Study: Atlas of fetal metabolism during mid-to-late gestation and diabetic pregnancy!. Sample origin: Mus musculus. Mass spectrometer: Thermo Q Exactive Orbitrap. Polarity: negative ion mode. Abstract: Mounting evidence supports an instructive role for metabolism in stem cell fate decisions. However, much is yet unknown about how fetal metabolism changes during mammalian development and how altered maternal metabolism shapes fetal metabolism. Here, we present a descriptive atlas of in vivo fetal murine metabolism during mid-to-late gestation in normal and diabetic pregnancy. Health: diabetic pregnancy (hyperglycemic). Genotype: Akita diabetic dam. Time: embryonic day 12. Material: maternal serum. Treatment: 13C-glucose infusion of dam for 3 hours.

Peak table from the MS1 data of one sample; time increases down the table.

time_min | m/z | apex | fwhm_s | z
10.01 | 171.0648 | 3.6e4 | 51 | -
10.06 | 257.9911 | 1.5e5 | 23 | -
10.06 | 261.0012 | 1.3e5 | 19 | -
10.06 | 182.9379 | 1.1e5 | 16 | -
10.06 | 291.9516 | 1.1e5 | 23 | -
10.06 | 205.0338 | 5.8e4 | 26 | -
10.06 | 161.0439 | 4.7e4 | 153 | -
10.12 | 897.2434 | 3.6e5 | 29 | 1
10.12 | 431.0145 | 2.4e5 | 22 | -
10.12 | 611.1413 | 2.1e5 | 16 | 1
10.12 | 606.1577 | 1.9e5 | 41 | -
10.12 | 449.0247 | 1.5e5 | 19 | -
10.12 | 175.0230 | 8.3e4 | 19 | -
10.12 | 794.2586 | 6.6e4 | 33 | -
10.12 | 96.9783 | 2.8e4 | 13 | -
10.12 | 185.0803 | 2.8e4 | 29 | -
10.17 | 459.0635 | 2.5e5 | 13 | -
10.17 | 351.0560 | 2.0e5 | 13 | -
10.17 | 115.0020 | 1.3e5 | 39 | -
10.17 | 482.9589 | 9.2e4 | 16 | -
10.17 | 365.1182 | 6.6e4 | 10 | -
10.17 | 182.9465 | 4.1e4 | 39 | -
10.17 | 156.1013 | 3.6e4 | 224 | -
10.17 | 85.0028 | 1.9e4 | 225 | -
10.22 | 133.0505 | 8.4e4 | 395 | -
10.22 | 86.0231 | 7.9e4 | 13 | -
10.22 | 389.0000 | 7.3e4 | 16 | -
10.22 | 96.9833 | 6.7e4 | 10 | -
10.22 | 166.9736 | 4.9e4 | 19 | -
10.22 | 170.9954 | 4.7e4 | 32 | -
10.22 | 129.0905 | 4.7e4 | 385 | -
10.22 | 632.1700 | 3.9e4 | 88 | -
10.22 | 164.9534 | 3.4e4 | 32 | -
10.22 | 254.2478 | 3.3e4 | 42 | -
10.22 | 137.0237 | 2.4e4 | 58 | -
10.22 | 98.9722 | 1.8e4 | 26 | -
10.28 | 138.9690 | 2.4e5 | 16 | -
10.28 | 467.0261 | 1.6e5 | 23 | 1
10.28 | 304.9811 | 1.5e5 | 19 | -
10.28 | 96.9328 | 1.3e5 | 16 | -
10.28 | 97.2627 | 1.1e5 | 23 | -
10.28 | 252.9140 | 9.4e4 | 16 | -
10.28 | 96.9614 | 7.3e4 | 13 | -
10.28 | 264.9415 | 5.9e4 | 16 | -
10.28 | 431.0591 | 5.3e4 | 16 | -
10.28 | 270.9241 | 4.0e4 | 16 | -
10.28 | 83.6890 | 3.1e4 | 19 | -
10.28 | 166.0496 | 2.5e4 | 119 | -
10.28 | 131.0698 | 1.7e4 | 303 | -
10.33 | 508.9964 | 4.0e5 | 23 | 1
10.33 | 174.9358 | 3.0e5 | 19 | -
10.33 | 389.0758 | 2.7e5 | 22 | -
10.33 | 389.1291 | 2.3e5 | 26 | -
10.33 | 195.9255 | 1.6e5 | 16 | -
10.33 | 307.0770 | 1.6e5 | 19 | -
10.33 | 196.9298 | 1.6e5 | 16 | -
10.33 | 389.2587 | 1.3e5 | 16 | -
10.33 | 98.9627 | 1.3e5 | 16 | -
10.33 | 97.9578 | 1.2e5 | 16 | -
10.33 | 314.8761 | 8.0e4 | 16 | -
10.33 | 103.9973 | 5.5e4 | 52 | -
10.33 | 176.9152 | 5.3e4 | 13 | -
10.33 | 90.0262 | 4.7e4 | 375 | -
10.33 | 719.0933 | 4.7e4 | 42 | -
10.33 | 406.0136 | 4.3e4 | 16 | -
10.33 | 995.2138 | 4.0e4 | 54 | -
10.33 | 154.0856 | 3.6e4 | 375 | -
10.33 | 282.9517 | 3.5e4 | 13 | -
10.33 | 143.0697 | 3.2e4 | 365 | -
10.33 | 200.0019 | 2.9e4 | 16 | -
10.33 | 180.9797 | 2.7e4 | 19 | -
10.33 | 525.9291 | 2.5e4 | 23 | -
10.39 | 369.0040 | 2.5e5 | 32 | 1
10.39 | 85.0278 | 2.4e5 | 13 | -
10.39 | 183.9976 | 9.9e4 | 26 | -
10.39 | 442.0151 | 8.8e4 | 20 | -
10.39 | 254.9028 | 7.2e4 | 19 | -
10.39 | 308.0468 | 5.7e4 | 32 | -
10.39 | 254.8928 | 4.5e4 | 13 | -
10.39 | 413.0066 | 4.5e4 | 20 | -
10.39 | 628.9469 | 4.2e4 | 16 | -
10.39 | 405.0439 | 3.6e4 | 16 | -
10.39 | 172.9467 | 3.4e4 | 19 | -
10.39 | 93.0162 | 3.3e4 | 42 | -
10.39 | 570.9988 | 3.2e4 | 13 | -
10.39 | 336.8576 | 3.1e4 | 16 | -
10.39 | 275.0167 | 2.9e4 | 16 | -
10.39 | 96.9454 | 2.8e4 | 16 | -
10.39 | 102.0625 | 2.6e4 | 372 | -
10.39 | 119.0333 | 2.3e4 | 160 | -
10.39 | 94.9687 | 2.2e4 | 54 | -
10.39 | 125.0228 | 2.0e4 | 23 | -
10.44 | 176.0179 | 2.7e5 | 19 | 1
10.44 | 131.0244 | 1.4e5 | 19 | -
10.44 | 258.9904 | 1.3e5 | 20 | -
10.44 | 182.9541 | 1.0e5 | 16 | -
10.44 | 801.0944 | 8.0e4 | 29 | -
10.44 | 661.0936 | 6.5e4 | 48 | -
10.44 | 388.9459 | 5.3e4 | 19 | -
10.44 | 218.9039 | 4.8e4 | 16 | -
10.44 | 232.8820 | 3.7e4 | 16 | -
10.44 | 823.0723 | 3.5e4 | 26 | -
10.44 | 278.2477 | 3.5e4 | 71 | -
10.44 | 122.0231 | 2.5e4 | 352 | -
10.44 | 241.2160 | 2.2e4 | 54 | -
10.44 | 818.0233 | 1.8e4 | 26 | -
10.44 | 142.0858 | 1.4e4 | 23 | -
10.49 | 130.0210 | 3.9e5 | 19 | -
10.49 | 703.1237 | 2.8e5 | 54 | 1
10.49 | 183.0298 | 1.1e5 | 29 | -
10.49 | 118.9404 | 1.0e5 | 26 | -
10.49 | 172.9826 | 6.5e4 | 19 | -
10.49 | 600.1366 | 5.3e4 | 29 | -
10.49 | 427.0048 | 5.0e4 | 29 | -
10.49 | 389.1516 | 4.9e4 | 23 | -
10.49 | 173.0683 | 4.6e4 | 13 | -
10.49 | 86.0312 | 4.5e4 | 26 | -
10.49 | 182.9736 | 4.4e4 | 352 | -
10.49 | 433.0117 | 3.9e4 | 13 | -
10.49 | 182.9988 | 3.2e4 | 29 | -
10.49 | 186.1125 | 3.1e4 | 33 | -
10.49 | 216.9171 | 3.0e4 | 20 | -
10.49 | 394.9654 | 2.9e4 | 16 | -
10.55 | 113.0136 | 1.1e5 | 19 | -
10.55 | 157.0855 | 2.6e4 | 368 | -
10.55 | 727.0802 | 2.2e4 | 16 | -
10.55 | 128.0701 | 1.8e4 | 38 | -
10.60 | 191.0894 | 4.6e5 | 13 | -
10.60 | 288.9862 | 4.0e5 | 13 | 1
10.60 | 191.0532 | 2.0e5 | 25 | 1
10.60 | 310.9677 | 1.1e5 | 16 | -
10.60 | 362.9175 | 4.3e4 | 19 | -
10.60 | 450.9461 | 2.9e4 | 35 | -
10.60 | 110.9759 | 2.5e4 | 22 | -
10.65 | 191.0112 | 4.9e5 | 19 | 1
10.65 | 112.0105 | 4.4e5 | 25 | -
10.65 | 372.9691 | 2.9e5 | 22 | 1
10.65 | 505.0903 | 2.1e5 | 38 | 1
10.65 | 293.9961 | 1.9e5 | 25 | 1
10.65 | 191.0299 | 1.8e5 | 22 | -
10.65 | 190.9814 | 1.8e5 | 25 | 1
10.65 | 267.9612 | 1.0e5 | 45 | -
10.65 | 406.9902 | 9.8e4 | 16 | -
10.65 | 147.0282 | 9.3e4 | 29 | -
10.65 | 405.0264 | 7.7e4 | 9 | -
10.65 | 88.0103 | 7.2e4 | 16 | -
10.65 | 371.9728 | 7.0e4 | 32 | -
10.65 | 146.0231 | 5.7e4 | 378 | -
10.65 | 184.9511 | 3.6e4 | 45 | -
10.65 | 193.9988 | 3.4e4 | 22 | -
10.65 | 603.0653 | 3.3e4 | 38 | -
10.65 | 71.0123 | 2.6e4 | 358 | -
10.65 | 619.9893 | 2.2e4 | 28 | -
10.70 | 87.0070 | 4.2e5 | 22 | -
10.70 | 264.9509 | 3.4e5 | 42 | 1
10.70 | 217.0145 | 1.8e5 | 19 | 1
10.70 | 113.0138 | 1.7e5 | 19 | -
10.70 | 192.0307 | 1.3e5 | 22 | -
10.70 | 182.9712 | 1.0e5 | 365 | -
10.70 | 114.0172 | 7.5e4 | 25 | -
10.70 | 507.0534 | 5.5e4 | 22 | -
10.70 | 797.1791 | 4.5e4 | 25 | 1
10.70 | 298.0014 | 4.1e4 | 19 | -
10.70 | 95.0047 | 3.8e4 | 22 | -
10.70 | 216.0186 | 3.7e4 | 22 | -
10.70 | 154.9969 | 3.0e4 | 32 | -
10.70 | 250.9851 | 3.0e4 | 25 | -
10.70 | 157.0489 | 2.6e4 | 355 | -
10.70 | 921.1990 | 2.3e4 | 19 | -
10.70 | 89.0137 | 2.3e4 | 32 | -
10.70 | 88.0024 | 2.1e4 | 307 | -
10.70 | 157.0968 | 2.1e4 | 19 | -
10.70 | 158.0807 | 2.0e4 | 45 | -
10.70 | 132.9655 | 1.5e4 | 329 | -
10.70 | 99.0070 | 1.4e4 | 97 | -
10.70 | 166.9739 | 1.4e4 | 39 | -
10.76 | 290.9485 | 4.6e5 | 22 | 1
10.76 | 191.0254 | 4.0e5 | 22 | 1
10.76 | 123.5431 | 1.2e5 | 13 | -
10.76 | 190.9973 | 1.2e5 | 25 | -
10.76 | 557.0399 | 9.9e4 | 28 | -
10.76 | 291.0553 | 7.6e4 | 19 | -
10.76 | 175.0234 | 6.2e4 | 19 | -
10.76 | 291.0209 | 5.8e4 | 19 | -
10.76 | 899.2468 | 4.6e4 | 19 | -
10.76 | 560.0502 | 3.5e4 | 25 | -
10.76 | 112.0387 | 2.3e4 | 52 | -
10.76 | 250.1437 | 2.0e4 | 349 | -
10.76 | 166.0648 | 1.9e4 | 72 | -
10.76 | 116.9055 | 1.2e4 | 316 | -
10.81 | 291.2107 | 3.4e5 | 22 | -
10.81 | 897.2433 | 3.1e5 | 25 | -
10.81 | 88.0385 | 6.5e4 | 22 | -
10.81 | 189.1236 | 6.2e4 | 22 | -
10.81 | 182.9436 | 3.0e4 | 51 | -
10.81 | 99.6955 | 1.6e4 | 19 | -
10.81 | 137.0340 | 1.4e4 | 326 | -
10.86 | 291.1402 | 4.2e5 | 13 | -
10.86 | 919.2253 | 8.6e4 | 25 | 1
10.86 | 794.2591 | 6.3e4 | 32 | -
10.86 | 507.1550 | 6.1e4 | 19 | -
10.86 | 266.9575 | 3.2e4 | 35 | -
10.86 | 103.0133 | 3.0e4 | 375 | -
10.86 | 628.0904 | 2.4e4 | 13 | -
10.86 | 935.1928 | 2.4e4 | 25 | -
10.86 | 315.0681 | 2.0e4 | 22 | -
10.86 | 155.1063 | 1.5e4 | 170 | -
10.86 | 122.0312 | 1.5e4 | 307 | -
10.91 | 131.0810 | 1.6e5 | 32 | 1
10.91 | 89.0412 | 4.1e4 | 385 | -
10.91 | 558.0435 | 2.4e4 | 28 | -
10.91 | 163.0597 | 1.8e4 | 162 | -
10.91 | 475.0209 | 1.7e4 | 16 | -
10.91 | 146.9858 | 1.5e4 | 58 | -
10.97 | 115.0020 | 1.1e5 | 376 | -
10.97 | 627.1355 | 7.7e4 | 22 | 1
10.97 | 98.9652 | 6.0e4 | 365 | -
10.97 | 473.0320 | 4.7e4 | 29 | -
10.97 | 725.1077 | 4.5e4 | 19 | -
10.97 | 88.0388 | 4.3e4 | 163 | -
10.97 | 491.0425 | 2.6e4 | 38 | -
10.97 | 819.1617 | 2.2e4 | 25 | -
10.97 | 193.1064 | 1.4e4 | 153 | -
11.02 | 184.9511 | 3.6e4 | 145 | -
11.02 | 433.0112 | 2.7e4 | 16 | -
11.02 | 94.9688 | 2.3e4 | 61 | -
11.02 | 521.0633 | 2.0e4 | 13 | -
11.02 | 199.0962 | 1.3e4 | 300 | -
11.02 | 289.9891 | 1.3e4 | 13 | -
11.02 | 152.0701 | 1.3e4 | 300 | -
11.07 | 335.0459 | 1.6e5 | 23 | 1
11.07 | 411.0408 | 1.3e5 | 23 | -
11.07 | 527.0717 | 4.0e4 | 29 | -
11.07 | 185.0262 | 3.9e4 | 54 | -
11.07 | 357.0277 | 3.6e4 | 20 | -
11.07 | 351.0200 | 2.8e4 | 20 | -
11.07 | 524.1503 | 2.4e4 | 23 | -
11.07 | 95.0034 | 1.9e4 | 93 | -
11.07 | 171.1206 | 1.6e4 | 304 | -
11.07 | 96.9919 | 1.1e4 | 85 | -
11.07 | 625.0457 | 1.1e4 | 13 | -
11.13 | 433.0234 | 4.2e4 | 20 | -
11.13 | 406.0311 | 2.5e4 | 31 | -
11.13 | 187.1190 | 2.4e4 | 23 | -
11.18 | 521.9808 | 1.7e5 | 23 | 1
11.18 | 182.9559 | 1.0e5 | 75 | -
11.18 | 310.9676 | 7.1e4 | 44 | 1
11.18 | 543.9627 | 2.6e4 | 20 | -
11.18 | 251.0403 | 2.2e4 | 38 | -
11.18 | 194.9353 | 2.0e4 | 45 | -
11.18 | 408.9539 | 1.7e4 | 28 | -
11.18 | 402.1056 | 1.6e4 | 34 | -
11.18 | 407.0335 | 1.3e4 | 23 | -
11.18 | 351.0106 | 1.2e4 | 28 | -
11.24 | 182.9542 | 1.0e5 | 308 | -
11.24 | 310.9773 | 9.1e4 | 45 | 1
11.24 | 386.0319 | 7.2e4 | 17 | -
11.29 | 213.0002 | 2.6e5 | 51 | 1
11.29 | 182.8982 | 1.1e5 | 27 | -
11.29 | 159.1123 | 9.3e4 | 24 | -
11.29 | 194.9448 | 5.6e4 | 79 | -
11.29 | 332.9592 | 5.0e4 | 48 | 1
11.29 | 279.0715 | 4.8e4 | 24 | -
11.29 | 199.1047 | 3.3e4 | 21 | -
11.29 | 228.9741 | 3.2e4 | 55 | -
11.29 | 338.9872 | 3.0e4 | 21 | -
11.29 | 250.9563 | 2.1e4 | 42 | -
11.29 | 424.0878 | 2.1e4 | 48 | -
11.29 | 254.9120 | 1.9e4 | 65 | -
11.29 | 467.9558 | 1.6e4 | 41 | -
11.29 | 354.9410 | 1.6e4 | 35 | -
11.29 | 243.0950 | 1.6e4 | 24 | -
11.29 | 265.0772 | 1.6e4 | 17 | -
11.29 | 301.0534 | 1.4e4 | 17 | -
11.29 | 216.0103 | 1.4e4 | 45 | -
11.29 | 290.9499 | 1.3e4 | 18 | -
11.29 | 184.9941 | 1.3e4 | 31 | -
11.35 | 234.9824 | 1.0e5 | 48 | 1
11.35 | 274.9751 | 3.2e4 | 45 | -
11.35 | 162.8918 | 2.9e4 | 31 | -
11.35 | 286.9328 | 2.3e4 | 72 | -
11.35 | 234.8708 | 2.1e4 | 31 | -
11.35 | 169.0105 | 1.8e4 | 51 | -
11.35 | 332.9494 | 1.8e4 | 45 | -
11.35 | 159.8924 | 1.8e4 | 28 | -
11.35 | 156.8933 | 1.7e4 | 24 | -
11.35 | 161.8925 | 1.2e4 | 17 | -
11.35 | 94.9820 | 1.1e4 | 31 | -
11.35 | 184.9257 | 1.1e4 | 34 | -
11.41 | 136.9605 | 5.0e4 | 48 | -
11.41 | 240.8695 | 3.7e4 | 31 | -
11.41 | 182.9470 | 3.6e4 | 35 | -
11.41 | 237.8697 | 2.6e4 | 31 | -
11.41 | 180.9508 | 2.5e4 | 45 | -
11.41 | 290.0281 | 1.9e4 | 35 | -
11.41 | 160.8910 | 1.6e4 | 35 | -
11.41 | 238.9091 | 1.6e4 | 31 | -
11.41 | 242.8715 | 1.6e4 | 25 | -
11.41 | 239.8702 | 1.5e4 | 21 | -
11.41 | 276.8939 | 1.3e4 | 62 | -
11.41 | 220.8983 | 1.2e4 | 31 | -
11.41 | 167.9427 | 1.2e4 | 32 | -
11.47 | 158.9424 | 1.0e5 | 42 | -
11.47 | 118.9499 | 9.8e4 | 45 | -
11.47 | 248.0222 | 3.0e4 | 21 | -
11.47 | 238.8688 | 2.8e4 | 31 | -
11.47 | 182.9818 | 2.4e4 | 41 | -
11.47 | 236.9202 | 2.1e4 | 35 | -
11.47 | 272.0176 | 1.7e4 | 39 | -
11.47 | 294.9033 | 1.4e4 | 42 | -
11.47 | 184.9427 | 1.2e4 | 31 | -
11.47 | 134.9238 | 1.2e4 | 38 | -
11.47 | 340.9463 | 1.2e4 | 28 | -
11.47 | 236.8690 | 1.2e4 | 25 | -
11.47 | 102.0262 | 1.1e4 | 89 | -
11.53 | 182.8964 | 1.2e5 | 49 | -
11.53 | 183.0265 | 9.1e4 | 25 | -
11.53 | 182.9301 | 4.6e4 | 76 | -
11.53 | 286.0119 | 2.8e4 | 42 | -
11.53 | 264.9072 | 2.2e4 | 32 | -
11.53 | 214.9383 | 1.9e4 | 35 | -
11.53 | 254.9180 | 1.8e4 | 32 | -
11.53 | 260.8911 | 1.5e4 | 31 | -
11.53 | 307.9938 | 1.4e4 | 32 | -
11.53 | 134.9144 | 1.3e4 | 38 | -
11.59 | 182.9371 | 1.4e5 | 55 | -
11.59 | 118.9404 | 1.3e5 | 48 | -
11.59 | 174.9454 | 1.2e5 | 76 | -
11.59 | 216.9174 | 6.6e4 | 49 | -
11.59 | 224.9143 | 5.8e4 | 39 | -
11.59 | 228.9306 | 5.5e4 | 35 | -
11.59 | 158.9329 | 5.4e4 | 35 | -
11.59 | 196.9273 | 4.0e4 | 42 | -
11.59 | 308.0466 | 3.9e4 | 55 | -
11.59 | 182.9792 | 3.5e4 | 49 | -
11.59 | 134.9715 | 3.4e4 | 39 | -
11.59 | 238.8996 | 2.6e4 | 28 | -
11.59 | 224.9051 | 2.6e4 | 21 | -
11.59 | 270.9243 | 2.0e4 | 32 | -
11.59 | 244.9046 | 1.9e4 | 35 | -
11.59 | 240.8887 | 1.8e4 | 32 | -
11.59 | 358.8779 | 1.5e4 | 28 | -
11.59 | 236.9102 | 1.4e4 | 62 | -
11.59 | 360.8676 | 1.3e4 | 25 | -
11.59 | 156.9535 | 1.2e4 | 18 | -
11.59 | 184.9775 | 1.1e4 | 21 | -
11.59 | 274.9051 | 1.1e4 | 28 | -
11.65 | 188.9379 | 1.2e5 | 42 | -
11.65 | 204.9117 | 5.6e4 | 39 | -
11.65 | 206.9485 | 4.5e4 | 42 | -
11.65 | 250.9466 | 4.4e4 | 42 | -
11.65 | 394.0762 | 4.1e4 | 21 | -
11.65 | 182.9447 | 3.4e4 | 45 | -
11.65 | 320.8940 | 2.8e4 | 32 | -
11.65 | 252.9232 | 2.4e4 | 72 | -
11.65 | 231.9909 | 2.4e4 | 24 | -
11.65 | 174.9162 | 2.2e4 | 38 | -
11.65 | 312.0098 | 1.6e4 | 35 | -
11.65 | 300.9016 | 1.5e4 | 32 | -
11.65 | 336.8673 | 1.4e4 | 38 | -
11.65 | 350.0866 | 1.3e4 | 21 | -
11.65 | 374.8973 | 1.2e4 | 18 | -
11.71 | 184.9663 | 9.8e4 | 89 | -
11.71 | 153.0653 | 3.7e4 | 28 | -
11.71 | 323.1446 | 1.6e4 | 21 | -
11.71 | 260.9278 | 1.5e4 | 28 | -
11.71 | 202.0498 | 1.3e4 | 21 | -
11.71 | 218.9430 | 1.1e4 | 21 | -
11.77 | 246.9906 | 3.0e4 | 28 | -
11.77 | 327.0301 | 2.4e4 | 38 | -
11.77 | 299.9121 | 1.5e4 | 28 | -
11.77 | 237.0903 | 1.2e4 | 280 | -
11.77 | 135.0547 | 1.2e4 | 18 | -
11.82 | 287.0284 | 2.5e4 | 17 | -
11.82 | 303.0116 | 1.8e4 | 38 | -
11.82 | 236.1725 | 1.3e4 | 304 | -
11.88 | 265.0467 | 8.0e4 | 17 | -
11.88 | 287.0379 | 7.2e4 | 38 | -
11.88 | 305.0615 | 4.6e4 | 42 | -
11.88 | 359.1057 | 3.7e4 | 20 | -
11.88 | 184.8948 | 3.4e4 | 98 | -
11.88 | 94.9888 | 2.3e4 | 153 | -
11.88 | 385.0037 | 2.0e4 | 14 | -
11.88 | 190.9809 | 1.6e4 | 24 | -
11.88 | 198.9160 | 1.6e4 | 62 | -
11.88 | 596.0498 | 1.5e4 | 24 | -
11.88 | 361.0818 | 1.5e4 | 17 | -
11.88 | 428.9950 | 1.4e4 | 24 | -
11.88 | 113.0592 | 1.4e4 | 297 | -
11.88 | 192.0307 | 1.4e4 | 42 | -
11.88 | 191.0320 | 1.3e4 | 41 | -
11.88 | 316.8889 | 1.3e4 | 77 | -
11.88 | 144.0649 | 1.2e4 | 300 | -
11.94 | 237.1232 | 3.4e5 | 362 | 1
11.94 | 251.0613 | 1.5e5 | 31 | 1
11.94 | 353.1767 | 1.5e5 | 20 | 1
11.94 | 433.1432 | 1.3e5 | 20 | 1
11.94 | 182.9899 | 1.3e5 | 34 | -
11.94 | 243.0740 | 1.0e5 | 24 | -
11.94 | 291.2027 | 9.7e4 | 20 | 1
